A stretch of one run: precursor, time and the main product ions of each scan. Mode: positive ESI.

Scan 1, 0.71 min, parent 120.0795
<mz_values>102.090 108.047 117.029 120.080</mz_values>
<intensity_values>4 4 7 100</intensity_values>

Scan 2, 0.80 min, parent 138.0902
<mz_values>78.034 80.942 110.099 115.970 138.090</mz_values>
<intensity_values>6 8 6 6 100</intensity_values>

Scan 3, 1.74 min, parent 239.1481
<mz_values>89.057 133.086 150.092 151.096 155.977 177.110 206.933 219.883 222.116 239.146</mz_values>
<intensity_values>64 100 9 7 9 23 5 5 5 93</intensity_values>

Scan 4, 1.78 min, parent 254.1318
<mz_values>87.042 89.059 103.037 121.050 121.082 131.039 131.068 133.085 147.063 151.093 169.159 177.106 183.862 193.185 195.123 206.894 207.119 226.929 235.120 239.068 239.146 248.008</mz_values>
<intensity_values>10 38 26 4 6 3 9 53 7 3 4 7 3 4 9 3 13 5 10 3 100 4</intensity_values>

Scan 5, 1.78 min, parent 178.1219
<mz_values>84.959 119.043 132.000 160.041 174.980 178.124</mz_values>
<intensity_values>8 6 9 10 12 100</intensity_values>

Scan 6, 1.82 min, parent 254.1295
<mz_values>87.041 89.058 103.039 103.073 104.039 119.072 121.083 131.069 133.085 147.066 152.111 163.098 164.101 177.108 195.122 207.124 208.124 213.012 221.134 235.115 239.149 254.132</mz_values>
<intensity_values>10 46 33 4 2 2 9 17 45 18 2 6 2 12 5 27 4 2 3 5 100 4</intensity_values>

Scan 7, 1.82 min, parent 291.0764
<mz_values>89.058 121.064 128.068 130.083 144.022 177.043 181.033 188.190 198.993 207.050 221.058 231.092 258.002 259.066 265.044 265.095 266.096 266.908 288.998 289.051 289.090</mz_values>
<intensity_values>7 7 6 8 12 9 7 12 7 9 8 9 6 7 7 10 8 8 7 7 100</intensity_values>

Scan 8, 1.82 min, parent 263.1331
<mz_values>95.082 134.986 163.049 173.073 193.028 209.087 260.082 261.129 263.134</mz_values>
<intensity_values>2 2 2 4 3 2 2 100 27</intensity_values>

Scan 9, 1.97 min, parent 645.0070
<mz_values>145.045 263.887 294.108 321.167 323.046 357.171 358.848 398.085 400.098 402.812 437.837 477.937 484.912 485.078 525.933 578.001 589.114 641.507 642.006 642.110</mz_values>
<intensity_values>100 94 53 85 65 68 65 77 56 71 88 62 53 68 85 74 56 74 59 74</intensity_values>

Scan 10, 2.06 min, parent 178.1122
<mz_values>118.059 119.049 132.076 149.009</mz_values>
<intensity_values>45 100 27 46</intensity_values>

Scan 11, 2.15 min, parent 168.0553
<mz_values>84.958 87.042 102.970 106.062 111.066 125.985 135.048 139.035 142.039 143.998 148.055 149.010 152.983 156.087 162.008 168.053</mz_values>
<intensity_values>60 6 8 10 6 13 15 8 11 9 9 7 8 9 9 100</intensity_values>

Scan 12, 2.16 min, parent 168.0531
<mz_values>86.971 89.056 91.022 111.080 113.034 118.997 120.023 125.024 125.985 126.044 133.018 139.051 143.993 144.983 146.042 148.058 155.050 168.055</mz_values>
<intensity_values>6 5 8 5 5 4 8 13 4 22 7 45 5 5 9 7 17 100</intensity_values>

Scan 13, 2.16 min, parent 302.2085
<mz_values>89.059 90.063 133.084 134.090 177.111 178.115 195.121 239.148 283.174 284.178 285.180 300.201</mz_values>
<intensity_values>38 2 32 5 18 4 3 4 100 26 4 2</intensity_values>

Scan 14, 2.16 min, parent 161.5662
<mz_values>82.982 100.991 108.030 109.064 112.990 117.067 118.999 126.043 135.048 139.052 144.004 145.014 148.058</mz_values>
<intensity_values>17 14 20 23 17 23 29 66 26 100 18 24 97</intensity_values>

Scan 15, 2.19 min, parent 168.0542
<mz_values>84.956 89.059 125.987 132.981 137.037 139.053 144.001 144.981 145.021 148.061 149.021 151.092 155.043 168.054</mz_values>
<intensity_values>9 8 6 6 5 18 7 6 9 13 8 12 18 100</intensity_values>

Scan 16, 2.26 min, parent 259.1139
<mz_values>139.003 150.894 152.926 169.066 176.937 196.128 197.975 201.014 207.035 207.056 239.122 259.115</mz_values>
<intensity_values>10 9 6 5 6 7 10 14 9 15 10 100</intensity_values>

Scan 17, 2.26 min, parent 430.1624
<mz_values>124.073 136.075 164.071 168.068 182.078 183.088 199.111 235.108 239.989 272.107 275.745 287.135 288.143 289.113 305.151 306.149 311.788 327.115 347.014 363.109 372.909 379.006</mz_values>
<intensity_values>9 19 70 8 40 9 10 10 9 10 11 10 15 12 100 20 8 14 12 11 8 11</intensity_values>

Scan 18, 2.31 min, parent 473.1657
<mz_values>126.086 133.084 134.087 134.982 141.047 224.894 243.108 335.169 338.874 350.127 352.103 352.130 370.122 380.916 392.856 393.208 394.208 395.223 402.214 413.981 452.997 471.230</mz_values>
<intensity_values>7 7 4 10 7 4 5 7 6 4 5 5 4 5 5 100 16 5 6 4 5 6</intensity_values>

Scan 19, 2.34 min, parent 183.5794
<mz_values>89.061 97.967 122.065 126.042 133.017 135.049 139.051 141.960 142.013 147.078 148.057 159.970 161.063 163.024 177.981 179.009 179.195 182.042</mz_values>
<intensity_values>10 29 9 59 9 10 73 9 9 8 24 22 100 14 10 8 10 10</intensity_values>

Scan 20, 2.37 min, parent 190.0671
<mz_values>93.052 133.032 133.991 137.984 139.055 145.017 146.041 148.055 150.088 153.002 155.048 161.064 163.028 164.031 168.052 175.003 177.005 190.068</mz_values>
<intensity_values>2 3 4 3 3 3 5 4 3 3 4 19 3 4 15 4 2 100</intensity_values>

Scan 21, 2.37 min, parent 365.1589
<mz_values>305.156 363.162 365.164</mz_values>
<intensity_values>10 100 6</intensity_values>

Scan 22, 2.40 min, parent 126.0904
<mz_values>81.066 82.071 84.958 86.976 93.057 98.062 98.098 102.971 109.064 126.089</mz_values>
<intensity_values>3 4 43 5 3 11 6 7 12 100</intensity_values>

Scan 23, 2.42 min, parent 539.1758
<mz_values>133.085 195.093 271.033 331.212 335.092 339.094 356.071 375.204 378.087 379.224 419.229 420.211 424.879 424.917 436.010 437.238 497.178 521.232 527.664 537.187 537.227 539.175</mz_values>
<intensity_values>4 5 4 5 4 6 6 4 7 5 16 4 7 5 5 4 5 5 5 5 6 100</intensity_values>

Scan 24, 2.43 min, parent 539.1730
<mz_values>214.920 235.163 311.993 322.976 336.995 339.086 387.021 394.172 396.063 416.124 419.229 420.856 437.234 439.183 439.234 473.999 476.132 495.052 498.486 518.186 536.165 539.177</mz_values>
<intensity_values>4 3 3 4 4 4 5 3 4 4 13 5 5 4 5 4 3 3 4 3 3 100</intensity_values>

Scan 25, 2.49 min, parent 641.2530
<mz_values>89.060 90.063 133.083 141.087 156.011 177.110 271.028 272.029 284.191 327.191 335.165 344.995 365.981 371.059 371.171 371.226 372.233 373.231 390.173 458.044 583.878 634.256</mz_values>
<intensity_values>16 4 22 3 19 8 8 2 2 3 2 3 3 2 3 100 15 6 2 2 2 2</intensity_values>

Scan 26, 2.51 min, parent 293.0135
<mz_values>145.048 148.076 151.001 156.008 159.112 166.017 171.113 188.965 193.132 209.051 210.049 211.132 222.061 232.044 291.121 293.011</mz_values>
<intensity_values>9 7 7 11 6 5 4 4 6 5 5 5 5 5 5 100</intensity_values>

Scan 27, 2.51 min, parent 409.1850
<mz_values>349.183 407.189 409.189</mz_values>
<intensity_values>11 100 7</intensity_values>

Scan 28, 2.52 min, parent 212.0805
<mz_values>115.005 120.039 133.109 138.089 139.051 147.042 153.033 155.156 160.052 161.064 161.098 162.009 163.028 170.101 177.038 183.077 188.068 190.024 193.129 195.121 207.943 212.081</mz_values>
<intensity_values>3 4 3 10 4 4 3 4 7 20 3 6 4 3 3 18 3 3 3 3 3 100</intensity_values>

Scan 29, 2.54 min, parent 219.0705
<mz_values>103.042 114.037 117.039 146.041 147.038 148.055 155.045 159.045 159.080 161.061 162.004 165.091 168.059 173.048 173.096 175.977 181.066 190.068 191.069 217.102 219.070</mz_values>
<intensity_values>9 7 8 13 8 8 11 8 7 13 6 9 14 6 5 6 17 30 9 7 100</intensity_values>

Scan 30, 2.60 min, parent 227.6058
<mz_values>98.981 139.051 145.016 148.055 152.060 160.055 161.034 161.064 163.023 174.070 182.071 183.077 189.039 191.097 196.081 196.097 205.091 207.054 210.159 215.067 218.091 225.065</mz_values>
<intensity_values>5 11 8 10 6 4 6 27 12 13 5 59 17 6 4 5 100 26 4 5 4 6</intensity_values>

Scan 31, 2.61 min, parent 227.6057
<mz_values>89.057 120.048 139.051 145.018 148.055 151.050 161.063 163.027 165.034 181.035 183.053 183.079 189.044 195.056 196.083 205.064 205.091 207.055 207.086 211.044 225.064 225.150</mz_values>
<intensity_values>8 11 14 12 6 9 52 35 7 21 7 58 16 7 9 9 100 36 9 7 17 8</intensity_values>

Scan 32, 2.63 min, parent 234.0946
<mz_values>130.069 139.053 140.921 146.038 147.047 148.933 151.026 152.057 155.043 161.062 168.053 177.049 181.056 183.078 192.010 192.125 196.103 197.065 205.087 207.057 227.968 234.093</mz_values>
<intensity_values>4 7 4 9 5 4 5 4 4 11 6 7 5 19 4 6 5 8 10 5 5 100</intensity_values>

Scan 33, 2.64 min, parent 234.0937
<mz_values>123.117 127.057 129.066 139.051 146.042 161.063 168.050 168.944 177.056 183.044 183.077 188.144 203.073 204.059 205.088 207.051 209.055 212.056 226.961 234.094</mz_values>
<intensity_values>7 6 5 21 22 39 9 5 5 4 37 6 6 7 19 6 5 6 4 100</intensity_values>

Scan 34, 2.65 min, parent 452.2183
<mz_values>161.084 393.208 394.206 395.208 452.218</mz_values>
<intensity_values>3 49 6 3 100</intensity_values>

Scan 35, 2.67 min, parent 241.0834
<mz_values>79.056 117.067 120.975 122.966 136.095 146.147 161.064 168.054 177.042 180.097 183.079 190.064 194.022 195.099 203.076 212.080 222.870 224.017 241.082</mz_values>
<intensity_values>7 5 7 5 7 7 28 17 7 9 14 13 9 9 19 19 4 5 100</intensity_values>

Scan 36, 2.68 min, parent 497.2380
<mz_values>124.039 192.918 216.137 261.114 271.093 271.174 296.149 303.124 311.045 319.908 321.023 333.091 350.016 380.849 395.010 437.192 443.099 452.157 454.201 495.242 495.311 497.238</mz_values>
<intensity_values>4 3 3 5 3 3 4 4 3 4 4 4 3 3 3 3 4 3 3 11 3 100</intensity_values>

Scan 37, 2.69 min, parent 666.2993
<mz_values>106.957 186.919 187.075 238.103 241.133 261.051 272.922 295.104 404.138 460.981 480.795 569.315 570.158 570.265 570.298 571.317 587.200 624.278 631.021 653.299 661.056 663.236</mz_values>
<intensity_values>8 9 9 8 9 10 9 8 8 7 7 100 9 8 9 9 8 7 7 8 8 12</intensity_values>

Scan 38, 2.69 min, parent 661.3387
<mz_values>82.945 89.059 133.085 168.215 177.111 199.093 221.132 302.968 394.811 407.074 409.039 433.031 497.073 547.330 548.264 557.053 564.303 564.362 565.362 566.363 569.317 628.536</mz_values>
<intensity_values>7 20 25 10 9 9 7 10 9 7 8 7 7 27 9 12 8 100 20 13 43 9</intensity_values>

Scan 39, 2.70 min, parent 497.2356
<mz_values>182.078 192.888 215.066 234.068 249.133 265.079 340.114 350.013 373.116 376.082 389.878 406.010 422.163 431.035 439.983 448.963 451.128 451.202 459.269 495.110 495.241 497.235</mz_values>
<intensity_values>1 1 1 1 1 1 1 1 2 1 1 2 1 1 1 1 1 1 1 2 9 100</intensity_values>

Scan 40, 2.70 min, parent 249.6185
<mz_values>100.991 112.028 120.048 124.997 126.043 139.048 145.017 161.064 163.027 174.073 183.054 183.079 189.046 190.042 196.084 205.089 207.055 218.100 225.061 227.103 228.109 233.070</mz_values>
<intensity_values>5 5 5 4 8 4 8 35 31 4 4 18 26 4 18 24 43 13 5 100 4 18</intensity_values>

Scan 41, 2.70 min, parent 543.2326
<mz_values>136.042 189.039 207.052 209.062 233.068 234.071 235.071 251.081 275.054 277.093 303.103 321.123 361.127 434.110 453.203 454.201 481.256 497.227 498.230 499.235 522.791 541.281</mz_values>
<intensity_values>4 6 17 4 7 6 4 10 4 14 5 8 4 6 15 5 6 100 15 8 4 16</intensity_values>

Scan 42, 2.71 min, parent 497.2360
<mz_values>437.235 438.236 495.240 497.237</mz_values>
<intensity_values>13 3 100 29</intensity_values>

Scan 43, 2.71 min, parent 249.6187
<mz_values>89.057 124.040 126.043 139.053 140.055 145.016 161.014 161.065 163.027 163.060 174.072 181.037 183.076 189.047 204.080 205.091 207.052 215.062 227.104 233.071 240.111 247.087</mz_values>
<intensity_values>11 12 14 8 8 28 7 41 50 8 17 11 31 16 7 27 53 10 100 18 11 7</intensity_values>

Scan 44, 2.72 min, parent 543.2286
<mz_values>77.038 86.098 145.011 152.068 179.001 189.040 207.051 251.079 277.095 303.105 319.939 321.124 336.118 347.138 397.058 400.727 453.196 463.015 495.687 497.227 498.228 541.289</mz_values>
<intensity_values>7 7 8 6 7 13 8 16 18 12 6 13 6 6 6 6 13 7 11 100 21 41</intensity_values>

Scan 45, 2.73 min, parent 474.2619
<mz_values>87.042 89.059 103.037 133.085 175.095 177.111 221.137 265.162 283.176 309.191 371.229 415.253 459.280 460.284 474.259</mz_values>
<intensity_values>3 33 9 38 2 20 6 3 2 2 3 3 100 14 2</intensity_values>

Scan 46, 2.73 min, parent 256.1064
<mz_values>126.045 139.054 155.043 161.069 163.029 174.071 178.999 179.108 181.061 183.080 196.063 196.087 203.076 205.091 206.095 218.095 220.021 227.099 233.070 234.088 234.953 256.105</mz_values>
<intensity_values>5 12 6 23 9 10 6 5 15 31 6 6 9 12 7 7 7 6 7 6 6 100</intensity_values>

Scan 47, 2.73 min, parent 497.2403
<mz_values>437.236 438.238 495.241 497.244</mz_values>
<intensity_values>14 2 100 5</intensity_values>

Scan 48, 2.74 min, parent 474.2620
<mz_values>87.042 89.059 103.038 133.085 147.065 175.097 177.112 191.091 221.139 235.117 265.164 279.140 283.172 309.190 327.200 371.223 415.250 459.281 460.281</mz_values>
<intensity_values>4 42 15 44 4 5 20 3 8 5 4 2 3 2 2 2 4 100 11</intensity_values>

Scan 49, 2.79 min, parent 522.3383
<mz_values>87.043 89.059 133.085 134.089 177.111 221.138 265.164 309.190 415.254 459.280 503.306 504.309 505.311 520.333 522.338</mz_values>
<intensity_values>3 40 42 3 20 7 4 3 2 3 100 22 5 91 5</intensity_values>

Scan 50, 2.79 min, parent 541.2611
<mz_values>189.053 200.034 227.127 255.136 257.257 259.975 295.937 325.120 345.022 381.127 398.710 404.474 417.868 427.521 435.151 440.193 453.769 483.160 519.572 520.898 539.268 541.262</mz_values>
<intensity_values>1 1 1 2 2 1 1 1 1 1 2 1 1 1 1 2 1 1 2 1 8 100</intensity_values>

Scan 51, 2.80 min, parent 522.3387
<mz_values>87.043 89.059 131.069 133.085 134.089 177.111 221.138 265.164 309.190 415.255 459.281 503.307 504.311 505.310 520.333 522.340</mz_values>
<intensity_values>3 38 2 43 3 21 6 3 3 2 3 100 19 5 90 4</intensity_values>

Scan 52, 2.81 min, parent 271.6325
<mz_values>116.069 133.086 156.007 161.065 163.029 164.982 174.067 181.029 182.075 189.037 196.085 201.082 205.091 207.058 218.098 220.117 227.103 229.012 233.069 247.072 249.116 251.079</mz_values>
<intensity_values>9 13 10 19 20 7 12 20 11 17 44 7 37 16 20 10 30 10 27 10 100 47</intensity_values>

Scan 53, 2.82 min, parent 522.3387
<mz_values>87.043 89.059 131.069 133.085 134.088 177.111 221.138 265.165 283.174 309.191 353.217 459.276 503.306 504.310 505.313 520.333 522.341</mz_values>
<intensity_values>2 39 2 41 3 21 7 4 3 3 2 2 100 19 6 98 4</intensity_values>

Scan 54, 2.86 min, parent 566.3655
<mz_values>87.043 89.059 133.085 177.111 221.138 265.163 309.191 547.332 548.336 549.338 564.359 566.363</mz_values>
<intensity_values>2 24 25 13 4 2 2 61 15 3 100 5</intensity_values>

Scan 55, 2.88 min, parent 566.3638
<mz_values>87.043 89.059 133.085 177.112 221.137 265.164 309.190 353.217 547.332 548.336 549.337 564.359 566.365</mz_values>
<intensity_values>2 24 28 13 4 3 2 2 64 16 3 100 5</intensity_values>

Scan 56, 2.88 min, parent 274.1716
<mz_values>80.054 89.057 93.066 101.964 102.010 102.067 114.092 124.082 133.086 142.087 155.094 156.099 177.110 204.107 229.987 246.984 251.089 255.076 265.173 271.091 272.146 274.169</mz_values>
<intensity_values>40 40 11 14 10 35 13 36 100 13 14 12 28 17 10 11 16 16 16 14 17 52</intensity_values>

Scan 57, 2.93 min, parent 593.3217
<mz_values>87.043 89.058 103.038 131.068 133.085 134.088 147.064 175.096 177.111 191.089 221.140 235.116 265.163 279.145 323.167 481.257 529.281 539.266 575.290 576.297 591.359 593.321</mz_values>
<intensity_values>14 44 100 7 63 6 14 5 44 10 11 15 5 6 6 7 8 19 48 8 71 74</intensity_values>

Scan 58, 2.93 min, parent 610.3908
<mz_values>89.059 133.085 177.111 221.137 591.359 592.364 593.362 608.386 610.391</mz_values>
<intensity_values>20 22 10 3 43 12 3 100 8</intensity_values>

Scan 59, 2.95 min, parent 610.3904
<mz_values>89.059 133.085 177.111 221.137 265.164 591.359 592.362 593.365 608.385 610.391</mz_values>
<intensity_values>18 21 10 3 2 42 11 3 100 7</intensity_values>

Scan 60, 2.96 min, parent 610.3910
<mz_values>89.059 133.085 177.111 221.137 591.358 592.363 593.365 608.385 610.391</mz_values>
<intensity_values>15 18 9 3 42 11 3 100 7</intensity_values>

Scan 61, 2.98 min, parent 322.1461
<mz_values>87.050 89.057 102.066 124.038 126.094 127.110 134.090 147.039 163.122 172.075 174.076 183.074 205.094 209.196 218.096 227.102 247.089 249.113 251.081 291.096 301.136 322.142</mz_values>
<intensity_values>8 7 7 9 7 8 7 21 7 7 9 8 8 9 10 11 15 15 7 11 7 100</intensity_values>

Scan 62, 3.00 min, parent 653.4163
<mz_values>87.042 89.059 90.061 131.069 133.085 134.089 175.096 177.112 221.139 265.165 283.172 309.190 327.200 353.220 397.240 441.274 591.358 635.386 636.391 637.392 653.417</mz_values>
<intensity_values>7 61 2 5 74 5 4 31 6 5 2 4 2 2 2 3 3 91 27 7 100</intensity_values>

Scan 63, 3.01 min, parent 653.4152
<mz_values>87.043 89.059 131.070 133.085 134.089 175.095 177.112 221.136 265.164 309.189 353.216 635.386 636.389 637.389 653.416</mz_values>
<intensity_values>4 43 3 53 4 3 23 5 4 3 3 98 30 7 100</intensity_values>

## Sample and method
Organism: Homo sapiens
MS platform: maXis
Study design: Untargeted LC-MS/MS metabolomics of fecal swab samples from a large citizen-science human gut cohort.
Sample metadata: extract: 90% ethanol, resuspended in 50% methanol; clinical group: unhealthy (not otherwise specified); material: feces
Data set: AmericanGut3K dataset
Tags: Fecal
